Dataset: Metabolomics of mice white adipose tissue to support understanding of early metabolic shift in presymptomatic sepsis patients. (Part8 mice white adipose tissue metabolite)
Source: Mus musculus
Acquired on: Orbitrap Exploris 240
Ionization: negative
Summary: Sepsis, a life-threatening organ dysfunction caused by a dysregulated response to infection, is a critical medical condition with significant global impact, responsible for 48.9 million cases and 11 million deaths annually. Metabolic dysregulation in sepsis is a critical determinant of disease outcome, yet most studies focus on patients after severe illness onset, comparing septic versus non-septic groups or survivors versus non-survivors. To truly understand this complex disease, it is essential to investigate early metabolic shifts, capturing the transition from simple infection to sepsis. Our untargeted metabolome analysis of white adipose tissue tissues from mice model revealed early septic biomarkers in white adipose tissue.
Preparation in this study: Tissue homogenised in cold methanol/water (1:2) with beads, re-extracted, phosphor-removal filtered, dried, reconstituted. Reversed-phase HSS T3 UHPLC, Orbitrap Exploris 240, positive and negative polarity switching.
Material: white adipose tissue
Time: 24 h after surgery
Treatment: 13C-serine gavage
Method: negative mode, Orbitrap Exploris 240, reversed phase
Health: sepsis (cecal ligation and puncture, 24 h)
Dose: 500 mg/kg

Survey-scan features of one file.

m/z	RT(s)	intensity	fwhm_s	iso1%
281.036	277	1.2e5	2	-
405.901	277	1.1e5	2	-
403.904	277	9.4e4	3	-
359.031	277	6.9e4	2	-
390.933	277	6.5e4	2	-
375.960	277	4.0e4	3	-
116.928	280	1.5e5	13	-
133.907	280	8.6e4	4	-
228.846	280	7.6e4	25	-
336.060	280	7.0e4	5	-
263.866	280	4.5e4	86	-
245.114	280	3.2e4	4	-
136.863	281	1.5e5	56	-
246.965	281	4.1e4	50	-
179.981	281	3.4e4	75	-
159.869	283	5.9e4	28	-
247.962	283	4.5e4	5	-
453.786	283	7.9e4	58	-
185.884	284	4.4e4	65	-
128.878	285	1.5e5	21	-
328.828	285	6.8e4	15	-
199.887	285	3.9e4	8	-
231.135	286	6.3e4	3	-
240.855	286	4.9e4	10	-
316.801	286	5.4e4	9	-
461.909	288	9.6e4	3	-
436.969	288	8.5e4	2	-
463.906	289	4.9e4	3	-
137.036	289	3.1e4	15	-
283.856	290	7.3e4	18	-
209.834	290	1.8e5	25	-
197.808	290	1.0e5	25	-
195.811	290	8.8e4	25	-
199.805	290	6.0e4	14	-
259.816	290	4.5e4	38	-
119.907	290	4.4e4	6	-
384.098	292	9.2e4	3	-
98.907	292	4.0e4	27	-
228.960	292	3.4e4	66	-
185.875	293	3.1e4	27	-
